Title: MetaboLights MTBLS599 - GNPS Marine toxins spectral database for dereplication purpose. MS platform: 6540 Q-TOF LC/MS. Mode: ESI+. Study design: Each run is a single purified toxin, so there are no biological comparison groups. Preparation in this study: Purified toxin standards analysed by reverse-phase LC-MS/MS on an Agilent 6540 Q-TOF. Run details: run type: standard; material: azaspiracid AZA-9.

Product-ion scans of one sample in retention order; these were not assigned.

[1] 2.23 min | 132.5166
dominant (> 20 %): 62.9283,64.9264,77.0380,81.0691
intermediate (5–20 %): 65.0383,67.0533,69.0701,70.0635,79.0537,84.0804,89.0591,90.9751,91.0533,102.0898

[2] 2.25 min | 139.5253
dominant (> 20 %): 62.9284,64.9265,77.0380,79.0533,81.0693
intermediate (5–20 %): 65.0379,67.0541,73.0275,84.0802,89.0598,90.9763,91.0535,102.0911,123.1147

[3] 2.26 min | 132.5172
dominant (> 20 %): 62.9286,64.9268,67.0533,77.0384,91.0534,123.1160
intermediate (5–20 %): 65.0377,73.0283,79.0530,80.0495,81.0691,84.0808,90.9766,102.0910

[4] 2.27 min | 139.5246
dominant (> 20 %): 62.9284,64.9261,77.0378,79.0534
intermediate (5–20 %): 65.0378,67.0543,69.0695,81.0694,84.0807,89.0599,91.0532,97.0643,102.0898,123.1157

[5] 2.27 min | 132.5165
dominant (> 20 %): 62.9283,64.9267,77.0388,79.0535
intermediate (5–20 %): 65.0383,67.0538,71.0483,81.0690,84.0797,89.0603,90.9762,91.0543,93.0691,102.0905

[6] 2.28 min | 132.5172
dominant (> 20 %): 62.9284,64.9266,77.0379,91.0536
intermediate (5–20 %): 65.0378,67.0539,79.0534,81.0686,84.0805,87.0433,90.9755,102.0906,123.0787,123.1157

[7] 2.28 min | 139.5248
dominant (> 20 %): 62.9285,64.9269,77.0380,79.0534
intermediate (5–20 %): 65.0388,67.0530,73.0290,81.0691,84.0798,89.0593,91.0540,93.0673,102.0911,123.1156

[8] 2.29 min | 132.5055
dominant (> 20 %): 62.9228,64.9205,77.0310,81.0615,91.0451
intermediate (5–20 %): 65.0316,67.0469,72.9292,79.0464,84.0723,89.0504,90.9679,95.0761,102.0812

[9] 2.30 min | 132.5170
dominant (> 20 %): 62.9286,64.9265,77.0382,102.0906
intermediate (5–20 %): 65.0381,67.0537,79.0541,81.0686,84.0802,89.0600,90.9751,91.0536,105.0695,123.1157

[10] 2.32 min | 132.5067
dominant (> 20 %): 62.9234,64.9210,77.0316,81.0613
intermediate (5–20 %): 67.0478,79.0468,84.0728,89.0513,90.9682,91.0460,93.0610,95.0768,102.0821,123.1055

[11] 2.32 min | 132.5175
dominant (> 20 %): 62.9284,64.9264,77.0382,102.0905
intermediate (5–20 %): 65.0374,67.0530,79.0533,81.0698,84.0798,89.0597,91.0537,93.0696,123.0795,123.1164

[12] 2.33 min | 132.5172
dominant (> 20 %): 62.9284,64.9263,67.0538,77.0382
intermediate (5–20 %): 65.0380,79.0536,81.0695,84.0794,89.0594,90.9760,91.0533,93.0682,102.0910,123.1159

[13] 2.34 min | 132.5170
dominant (> 20 %): 62.9285,64.9269,77.0382,81.0698
intermediate (5–20 %): 65.0379,67.0537,79.0535,84.0804,90.9761,91.0536,93.0686,102.0906,107.0486,123.1147

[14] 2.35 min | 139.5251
dominant (> 20 %): 62.9287,64.9267,77.0378,81.0681
intermediate (5–20 %): 65.0384,67.0539,79.0540,84.0807,87.0436,89.0592,90.9756,91.0531,93.0687,102.0907

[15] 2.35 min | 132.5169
dominant (> 20 %): 62.9285,64.9266,77.0377,81.0693,91.0535
intermediate (5–20 %): 65.0379,67.0530,79.0527,84.0798,89.0599,90.9756,99.0421,102.0909,123.1156

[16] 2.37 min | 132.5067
dominant (> 20 %): 62.9227,64.9206,67.0477,77.0313,91.0455
intermediate (5–20 %): 65.0323,79.0467,81.0618,84.0732,89.0512,90.9678,95.0772,102.0808,123.1050

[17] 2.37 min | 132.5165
dominant (> 20 %): 62.9280,64.9264,67.0538,77.0377,79.0542,91.0536
intermediate (5–20 %): 65.0378,69.0696,81.0686,84.0797,90.9750,93.0683,102.0903,123.1154

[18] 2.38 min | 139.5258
dominant (> 20 %): 62.9286,64.9263,67.0537,77.0377,84.0808
intermediate (5–20 %): 65.0385,71.0486,79.0536,81.0692,89.0588,91.0541,102.0902,123.0792,123.1169

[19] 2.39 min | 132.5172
dominant (> 20 %): 62.9283,64.9266,77.0381,81.0693
intermediate (5–20 %): 65.0375,67.0533,71.0473,79.0530,84.0797,89.0592,90.9763,91.0532,97.0642,102.0904

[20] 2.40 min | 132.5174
dominant (> 20 %): 62.9284,64.9266,77.0379
intermediate (5–20 %): 65.0383,67.0540,73.0272,79.0535,81.0693,84.0802,90.9765,91.0533,93.0691,102.0909,123.1151

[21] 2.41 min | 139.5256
dominant (> 20 %): 62.9284,64.9267,65.0375,67.0535,77.0378,81.0689,91.0539,102.0899
intermediate (5–20 %): 79.0536,89.0589,90.9757,95.0841,105.0680,123.1170

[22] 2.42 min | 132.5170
dominant (> 20 %): 62.9284,64.9268,67.0536,77.0380,79.0538,81.0697,91.0535
intermediate (5–20 %): 65.0384,84.0801,89.0580,90.9757,93.0694,102.0896,123.1153

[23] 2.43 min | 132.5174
dominant (> 20 %): 62.9284,64.9265,67.0535,77.0379,81.0687,91.0539
intermediate (5–20 %): 65.0373,79.0536,84.0805,87.0431,89.0598,90.9754,102.0903,123.1160

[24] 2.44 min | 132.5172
dominant (> 20 %): 62.9283,64.9262,67.0541,77.0382,79.0541,81.0688
intermediate (5–20 %): 65.0384,69.0685,84.0805,89.0594,91.0536,97.0644,102.0905,123.1157

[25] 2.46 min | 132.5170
dominant (> 20 %): 62.9286,64.9264,67.0536,77.0384,91.0542
intermediate (5–20 %): 65.0375,79.0537,81.0690,84.0792,89.0590,90.9757,95.0840,102.0900,105.0693

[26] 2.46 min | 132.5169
dominant (> 20 %): 62.9285,64.9268,77.0380,81.0693,91.0536
intermediate (5–20 %): 67.0540,79.0532,84.0800,89.0588,90.9765,97.0649,102.0903,105.0688,123.0793

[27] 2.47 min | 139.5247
dominant (> 20 %): 62.9284,64.9265,67.0538,77.0384,81.0691,84.0801,91.0535,102.0902
intermediate (5–20 %): 69.0687,70.0634,73.0279,79.0522,87.0435,90.9757

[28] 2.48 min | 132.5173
dominant (> 20 %): 62.9284,64.9268,77.0380,79.0533,91.0536
intermediate (5–20 %): 65.0377,67.0531,81.0696,84.0803,89.0592,90.9756,95.0849,102.0903,123.1158

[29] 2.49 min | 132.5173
dominant (> 20 %): 62.9284,64.9266,77.0380,102.0907
intermediate (5–20 %): 65.0385,67.0537,71.0490,79.0538,80.9471,81.0696,84.0797,90.9744,91.0539,123.1161

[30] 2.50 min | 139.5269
dominant (> 20 %): 62.9285,64.9265,77.0381,81.0686,91.0539,102.0904
intermediate (5–20 %): 65.0377,67.0543,70.0635,79.0536,84.0798,89.0589,123.0805,123.1158

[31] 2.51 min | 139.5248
dominant (> 20 %): 62.9284,64.9262,77.0387,81.0689,91.0536,102.0907
intermediate (5–20 %): 65.0376,67.0534,79.0531,84.0798,90.9751,95.0846,105.0692,123.1166

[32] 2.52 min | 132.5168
dominant (> 20 %): 62.9285,64.9266,77.0378,81.0689,102.0906
intermediate (5–20 %): 65.0383,67.0526,79.0537,84.0802,89.0583,90.9769,91.0534,97.0634,123.0796

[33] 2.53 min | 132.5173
dominant (> 20 %): 62.9285,64.9262,77.0385,79.0535,81.0694
intermediate (5–20 %): 65.0379,67.0534,73.0282,84.0804,89.0583,90.9762,91.0531,102.0900,105.0690

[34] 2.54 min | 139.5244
dominant (> 20 %): 62.9284,64.9262,67.0536,77.0378,79.0534,81.0688
intermediate (5–20 %): 65.0382,73.0282,84.0799,89.0588,90.9762,91.0526,97.0645,102.0901

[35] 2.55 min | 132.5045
dominant (> 20 %): 62.9225,64.9204,77.0307
intermediate (5–20 %): 65.0317,67.0473,79.0458,81.0611,84.0722,89.0502,91.0454,97.0557,102.0805,123.0680,123.1036

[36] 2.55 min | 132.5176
dominant (> 20 %): 62.9284,64.9265,77.0379,81.0694
intermediate (5–20 %): 65.0381,67.0534,71.0494,73.0282,79.0541,84.0801,90.9763,91.0539,102.0908,123.1157

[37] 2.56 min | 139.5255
dominant (> 20 %): 62.9285,64.9266,67.0536,77.0377,79.0538,81.0690,91.0533
intermediate (5–20 %): 65.0374,73.0274,84.0797,89.0580,102.0907,105.0690,123.1157

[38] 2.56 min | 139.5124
dominant (> 20 %): 62.9226,64.9205,67.0475,77.0305,81.0617,91.0452,102.0815
intermediate (5–20 %): 79.0461,84.0721,89.0510,90.9668,95.0758,123.0678,123.1051

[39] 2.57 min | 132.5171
dominant (> 20 %): 62.9283,64.9269,67.0537,77.0382,91.0537
intermediate (5–20 %): 65.0378,79.0532,81.0692,84.0792,87.0425,89.0588,90.9752,102.0902,123.1153

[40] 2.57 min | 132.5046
dominant (> 20 %): 62.9226,64.9201,67.0469,77.0307,81.0608,91.0449
intermediate (5–20 %): 65.0314,71.0415,79.0454,84.0717,89.0509,90.9666,93.0592,102.0807

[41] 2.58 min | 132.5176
dominant (> 20 %): 62.9284,64.9267,77.0378,81.0683,91.0540,102.0901
intermediate (5–20 %): 65.0375,67.0535,69.0688,73.0283,79.0536,84.0802,90.9761,123.1159

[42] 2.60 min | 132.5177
dominant (> 20 %): 62.9286,64.9261,67.0535,77.0381,79.0537,81.0687,102.0910
intermediate (5–20 %): 65.0378,69.0681,84.0797,89.0599,90.9758,91.0534,123.1158

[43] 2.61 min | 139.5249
dominant (> 20 %): 62.9285,64.9263,67.0537,77.0381,79.0531,81.0691,91.0534
intermediate (5–20 %): 65.0377,71.0499,84.0794,89.0589,93.0689,102.0896,123.1155

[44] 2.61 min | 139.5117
dominant (> 20 %): 62.9226,64.9205,67.0471,77.0309,81.0617,91.0449,102.0811
intermediate (5–20 %): 65.0312,73.0218,79.0463,84.0723,89.0504,123.0685,123.1039

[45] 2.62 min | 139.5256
dominant (> 20 %): 62.9285,64.9269,67.0531,77.0379,79.0534,81.0692,91.0535
intermediate (5–20 %): 65.0387,69.0692,84.0795,90.9758,102.0901,123.0788,123.1158

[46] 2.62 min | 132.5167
dominant (> 20 %): 62.9284,64.9266,67.0534,77.0380,81.0691,91.0536,123.1150
intermediate (5–20 %): 65.0374,69.0695,79.0537,84.0799,89.0591,90.9761,102.0908

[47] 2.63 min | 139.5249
dominant (> 20 %): 62.9285,64.9265,77.0378,81.0699,102.0904
intermediate (5–20 %): 65.0376,67.0534,79.0537,87.0428,89.0596,90.9750,91.0529,123.0801,123.1155

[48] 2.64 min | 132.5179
dominant (> 20 %): 62.9285,64.9268,67.0532,77.0380,79.0544,81.0694,91.0534
intermediate (5–20 %): 65.0379,84.0804,87.0437,89.0592,102.0902,105.0690,123.1163

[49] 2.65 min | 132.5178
dominant (> 20 %): 62.9286,64.9260,67.0533,77.0377,81.0692,91.0535
intermediate (5–20 %): 69.0691,71.0490,79.0533,80.0485,84.0808,89.0587,102.0908,123.1161

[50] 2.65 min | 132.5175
dominant (> 20 %): 62.9283,64.9268,77.0374,79.0532,81.0691,91.0533
intermediate (5–20 %): 65.0381,67.0532,71.0482,84.0801,89.0589,93.0689,102.0904,123.1154

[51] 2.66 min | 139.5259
dominant (> 20 %): 62.9284,64.9265,77.0384,79.0537,81.0691,91.0537
intermediate (5–20 %): 65.0376,67.0536,73.0283,84.0808,89.0589,95.0842,102.0900,123.1161

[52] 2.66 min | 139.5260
dominant (> 20 %): 62.9286,64.9262,67.0536,77.0377,79.0537,91.0538
intermediate (5–20 %): 73.0280,81.0687,84.0799,89.0598,95.0842,102.0901,123.0796,123.1159

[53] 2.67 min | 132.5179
dominant (> 20 %): 62.9285,64.9267,67.0538,77.0380,79.0531,81.0690,91.0533
intermediate (5–20 %): 65.0374,84.0804,87.0427,90.9747,93.0688,102.0907,123.0788

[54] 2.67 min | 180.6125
dominant (> 20 %): 62.9225,64.9204,67.0474,77.0308,79.0465,81.0611
intermediate (5–20 %): 65.0315,84.0720,89.0506,90.9665,91.0448,95.0760,102.0809,123.1040

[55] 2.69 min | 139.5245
dominant (> 20 %): 62.9283,64.9265,77.0376,79.0531,81.0688,91.0539
intermediate (5–20 %): 65.0382,67.0535,80.0495,84.0800,89.0587,95.0853,102.0901,123.1161

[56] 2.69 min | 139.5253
dominant (> 20 %): 62.9284,64.9265,77.0380,79.0539,81.0693,102.0899
intermediate (5–20 %): 65.0376,67.0537,84.0794,89.0590,90.9751,91.0535,97.0645,123.1153

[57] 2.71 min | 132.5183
dominant (> 20 %): 62.9285,64.9265,67.0529,77.0382,79.0537,81.0687
intermediate (5–20 %): 65.0377,73.0281,84.0806,89.0599,90.9754,91.0534,102.0901,123.1162

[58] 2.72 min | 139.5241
dominant (> 20 %): 62.9283,64.9263,67.0535,77.0381,79.0539,91.0538,102.0903
intermediate (5–20 %): 69.0696,81.0691,84.0801,87.0430,89.0586,95.0844,123.1165

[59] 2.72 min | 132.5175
dominant (> 20 %): 62.9285,64.9268,67.0530,77.0378,91.0534,102.0903
intermediate (5–20 %): 65.0388,79.0534,81.0686,84.0804,89.0595,95.0853,105.0679,123.1150

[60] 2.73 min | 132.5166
dominant (> 20 %): 62.9284,64.9264,67.0540,77.0379,79.0544,91.0534
intermediate (5–20 %): 65.0375,71.0480,81.0694,84.0801,95.0842,102.0905,105.0685,123.1156
